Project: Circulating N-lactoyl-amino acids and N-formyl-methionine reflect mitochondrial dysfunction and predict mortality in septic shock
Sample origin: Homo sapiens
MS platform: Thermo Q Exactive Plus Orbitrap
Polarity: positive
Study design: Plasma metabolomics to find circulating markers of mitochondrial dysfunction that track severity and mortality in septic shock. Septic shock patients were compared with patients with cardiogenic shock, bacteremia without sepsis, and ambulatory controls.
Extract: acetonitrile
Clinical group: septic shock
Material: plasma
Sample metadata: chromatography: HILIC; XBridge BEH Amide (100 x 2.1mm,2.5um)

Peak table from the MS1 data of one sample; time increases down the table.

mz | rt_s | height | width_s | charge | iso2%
128.071 | 297 | 6.6e5 | 13 | - | -
322.156 | 297 | 4.5e5 | 11 | - | -
542.148 | 297 | 4.3e5 | 6 | 1 | -
420.014 | 297 | 2.9e5 | 9 | - | -
181.053 | 297 | 1.7e5 | 16 | - | -
70.064 | 297 | 1.6e5 | 11 | - | -
475.063 | 297 | 1.3e5 | 5 | - | -
163.978 | 297 | 1.3e5 | 8 | - | -
126.091 | 297 | 8.2e4 | 5 | - | -
145.049 | 298 | 1.0e6 | 5 | - | -
167.031 | 298 | 4.8e5 | 6 | - | -
229.124 | 298 | 3.9e5 | 5 | - | -
100.112 | 298 | 3.8e5 | 9 | - | -
265.151 | 298 | 3.3e5 | 8 | - | -
321.202 | 298 | 3.2e5 | 5 | - | -
185.960 | 298 | 2.4e5 | 6 | - | -
180.102 | 298 | 1.6e5 | 9 | - | -
564.129 | 298 | 1.3e5 | 5 | - | -
350.049 | 298 | 9.9e4 | 8 | - | -
169.986 | 299 | 1.2e6 | 8 | - | -
102.091 | 299 | 5.8e5 | 7 | - | -
251.136 | 299 | 4.1e5 | 5 | - | -
104.992 | 299 | 2.4e5 | 7 | - | -
408.074 | 299 | 2.3e5 | 8 | - | -
586.358 | 299 | 2.2e5 | 6 | - | -
201.073 | 299 | 1.2e5 | 8 | - | -
171.981 | 299 | 6.8e4 | 13 | - | -
246.094 | 300 | 1.1e6 | 5 | - | -
230.152 | 300 | 6.9e5 | 6 | - | -
184.058 | 300 | 5.9e5 | 5 | - | -
252.115 | 300 | 5.4e5 | 5 | - | -
146.081 | 300 | 5.2e5 | 26 | - | -
163.047 | 300 | 2.7e5 | 5 | - | -
254.111 | 300 | 2.3e5 | 7 | - | -
529.293 | 300 | 2.0e5 | 8 | - | -
203.035 | 300 | 1.9e5 | 8 | - | -
208.139 | 300 | 1.5e5 | 6 | - | -
271.090 | 300 | 1.4e5 | 10 | - | -
192.069 | 300 | 1.0e5 | 8 | - | -
233.063 | 302 | 1.2e6 | 7 | - | -
204.030 | 302 | 1.0e6 | 6 | - | -
219.026 | 302 | 9.1e5 | 16 | - | -
117.067 | 302 | 8.1e5 | 3 | - | -
116.064 | 302 | 7.8e5 | 3 | - | -
140.068 | 302 | 6.1e5 | 7 | - | -
329.157 | 302 | 5.4e5 | 13 | - | -
116.077 | 302 | 4.4e5 | 8 | - | -
142.063 | 302 | 1.6e5 | 9 | - | -
188.176 | 302 | 9.9e4 | 13 | - | -
224.113 | 303 | 9.3e5 | 8 | - | -
212.103 | 303 | 8.9e5 | 6 | - | -
227.063 | 303 | 8.5e5 | 6 | - | -
433.236 | 303 | 6.9e5 | 7 | 1 | -
131.081 | 303 | 6.9e5 | 6 | - | -
255.095 | 303 | 6.4e5 | 5 | - | -
550.114 | 303 | 5.1e5 | 6 | - | -
230.133 | 303 | 4.7e5 | 6 | - | -
565.184 | 303 | 4.2e5 | 6 | - | -
175.108 | 303 | 4.0e5 | 9 | - | -
503.114 | 303 | 3.2e5 | 9 | - | -
233.113 | 303 | 3.1e5 | 6 | - | -
374.035 | 303 | 3.1e5 | 8 | - | -
292.150 | 303 | 3.0e5 | 6 | - | -
215.043 | 303 | 2.7e5 | 5 | - | -
98.060 | 303 | 1.7e5 | 22 | - | -
359.135 | 303 | 1.3e5 | 6 | - | -
160.108 | 304 | 9.1e5 | 6 | - | -
221.042 | 304 | 7.8e5 | 7 | - | -
238.074 | 304 | 6.1e5 | 7 | - | -
145.097 | 304 | 4.7e5 | 7 | - | -
383.115 | 304 | 4.6e5 | 15 | - | -
557.156 | 304 | 4.3e5 | 5 | - | -
288.084 | 304 | 4.2e5 | 6 | - | -
178.053 | 304 | 3.5e5 | 6 | - | -
286.101 | 304 | 3.4e5 | 6 | - | -
142.086 | 304 | 3.2e5 | 8 | - | -
189.087 | 304 | 2.9e5 | 7 | - | -
537.231 | 304 | 2.3e5 | 5 | - | -
395.156 | 304 | 2.1e5 | 14 | - | -
304.082 | 304 | 2.0e5 | 9 | - | -
219.047 | 304 | 1.7e5 | 6 | - | -
359.124 | 304 | 1.5e5 | 14 | - | -
505.293 | 304 | 1.4e5 | 7 | - | -
399.137 | 304 | 1.4e5 | 7 | - | -
209.082 | 304 | 1.3e5 | 10 | - | -
130.050 | 305 | 5.7e5 | 16 | - | -
418.132 | 305 | 5.4e5 | 9 | 1 | -
491.263 | 305 | 3.9e5 | 6 | - | -
333.108 | 305 | 3.6e5 | 6 | - | -
245.082 | 305 | 3.2e5 | 14 | - | -
187.071 | 305 | 2.4e5 | 7 | - | -
227.083 | 305 | 2.3e5 | 13 | - | -
269.124 | 305 | 2.2e5 | 5 | - | -
393.117 | 305 | 2.1e5 | 8 | - | -
178.032 | 305 | 2.1e5 | 7 | - | -
692.291 | 305 | 1.9e5 | 5 | - | -
576.106 | 305 | 1.9e5 | 8 | - | -
165.091 | 305 | 1.5e5 | 9 | - | -
108.046 | 305 | 1.0e5 | 10 | - | -
175.120 | 305 | 7.8e4 | 7 | - | -
165.055 | 306 | 1.1e6 | 14 | 1 | -
120.081 | 306 | 5.5e5 | 15 | - | -
118.123 | 306 | 4.4e5 | 19 | - | -
129.054 | 306 | 4.3e5 | 6 | - | -
203.045 | 306 | 4.3e5 | 10 | - | -
147.065 | 306 | 4.3e5 | 6 | - | -
544.311 | 306 | 4.2e5 | 6 | 1 | -
123.044 | 306 | 4.1e5 | 13 | - | -
542.112 | 306 | 4.1e5 | 5 | - | -
265.567 | 306 | 3.8e5 | 7 | 2 | -
219.061 | 306 | 3.4e5 | 8 | - | -
255.210 | 306 | 3.2e5 | 6 | - | -
262.090 | 306 | 3.1e5 | 6 | - | -
297.221 | 306 | 3.0e5 | 5 | - | -
203.062 | 306 | 3.0e5 | 12 | - | -
449.253 | 306 | 3.0e5 | 5 | - | -
273.058 | 306 | 2.5e5 | 7 | - | -
111.044 | 306 | 2.5e5 | 6 | - | -
203.139 | 306 | 2.4e5 | 7 | - | -
315.232 | 306 | 2.3e5 | 5 | - | -
119.049 | 306 | 2.2e5 | 14 | - | -
273.221 | 306 | 2.0e5 | 5 | - | -
243.573 | 306 | 2.0e5 | 6 | - | -
206.102 | 306 | 2.0e5 | 14 | - | -
160.060 | 306 | 1.7e5 | 13 | - | -
217.118 | 306 | 1.7e5 | 13 | - | -
83.049 | 306 | 1.7e5 | 6 | - | -
169.058 | 306 | 1.5e5 | 5 | - | -
488.179 | 306 | 1.4e5 | 5 | - | -
466.196 | 306 | 1.2e5 | 6 | - | -
236.095 | 306 | 1.2e5 | 5 | - | -
268.103 | 306 | 1.1e5 | 8 | - | -
594.117 | 306 | 1.1e5 | 5 | - | -
99.066 | 306 | 6.3e4 | 6 | - | -
240.095 | 307 | 9.5e5 | 6 | - | -
504.207 | 307 | 8.7e5 | 6 | 1 | -
245.150 | 307 | 6.0e5 | 20 | - | -
389.136 | 307 | 5.9e5 | 15 | - | -
145.108 | 307 | 5.4e5 | 10 | - | -
221.113 | 307 | 4.7e5 | 6 | - | -
218.113 | 307 | 4.6e5 | 6 | - | -
114.055 | 307 | 4.4e5 | 17 | - | -
201.087 | 307 | 3.7e5 | 6 | - | -
221.063 | 307 | 3.6e5 | 14 | - | -
271.140 | 307 | 3.4e5 | 6 | - | -
126.055 | 307 | 3.2e5 | 10 | - | -
220.118 | 307 | 2.8e5 | 8 | - | -
243.095 | 307 | 2.7e5 | 6 | - | -
220.027 | 307 | 2.7e5 | 5 | - | -
99.044 | 307 | 2.6e5 | 8 | - | -
115.050 | 307 | 2.5e5 | 5 | - | -
207.097 | 307 | 2.2e5 | 7 | - | -
159.076 | 307 | 2.1e5 | 7 | - | -
179.043 | 307 | 2.1e5 | 6 | - | -
222.043 | 307 | 1.7e5 | 12 | - | -
141.041 | 307 | 1.3e5 | 16 | - | -
103.050 | 307 | 8.4e4 | 15 | - | -
119.016 | 308 | 1.0e6 | 7 | - | -
272.076 | 308 | 9.1e5 | 6 | - | -
454.600 | 308 | 7.6e5 | 7 | 2 | -
150.077 | 308 | 6.0e5 | 6 | - | -
239.079 | 308 | 5.5e5 | 6 | - | -
138.055 | 308 | 5.3e5 | 9 | - | -
331.129 | 308 | 5.3e5 | 7 | 1 | -
504.096 | 308 | 4.9e5 | 5 | - | -
186.076 | 308 | 4.8e5 | 7 | - | -
368.127 | 308 | 4.7e5 | 7 | - | -
150.058 | 308 | 4.7e5 | 10 | - | -
205.131 | 308 | 4.5e5 | 8 | - | -
87.044 | 308 | 4.3e5 | 7 | - | -
144.066 | 308 | 4.1e5 | 19 | - | -
158.129 | 308 | 4.1e5 | 8 | - | -
396.149 | 308 | 4.0e5 | 8 | - | -
225.046 | 308 | 3.8e5 | 14 | - | -
133.061 | 308 | 3.6e5 | 6 | - | -
80.948 | 308 | 3.4e5 | 10 | - | -
261.061 | 308 | 3.4e5 | 8 | - | -
265.031 | 308 | 3.2e5 | 6 | - | -
110.071 | 308 | 3.1e5 | 7 | - | -
501.085 | 308 | 2.3e5 | 5 | - | -
133.032 | 308 | 2.0e5 | 9 | - | -
185.092 | 308 | 1.8e5 | 13 | - | -
565.261 | 308 | 1.5e5 | 10 | - | -
82.945 | 308 | 1.4e5 | 7 | - | -
158.058 | 308 | 1.3e5 | 9 | - | -
128.107 | 308 | 1.3e5 | 40 | - | -
168.065 | 308 | 1.2e5 | 6 | - | -
477.150 | 308 | 1.0e5 | 7 | - | -
115.087 | 308 | 8.0e4 | 8 | - | -
144.982 | 308 | 7.7e4 | 15 | - | -
271.578 | 310 | 1.1e6 | 5 | - | -
397.121 | 310 | 8.0e5 | 14 | - | -
123.055 | 310 | 6.5e5 | 6 | - | -
163.060 | 310 | 6.1e5 | 8 | - | -
334.093 | 310 | 5.2e5 | 7 | - | -
249.583 | 310 | 4.8e5 | 6 | - | -
89.042 | 310 | 4.8e5 | 9 | - | -
168.096 | 310 | 4.3e5 | 13 | - | -
127.039 | 310 | 4.0e5 | 9 | - | -
593.148 | 310 | 4.0e5 | 6 | - | -
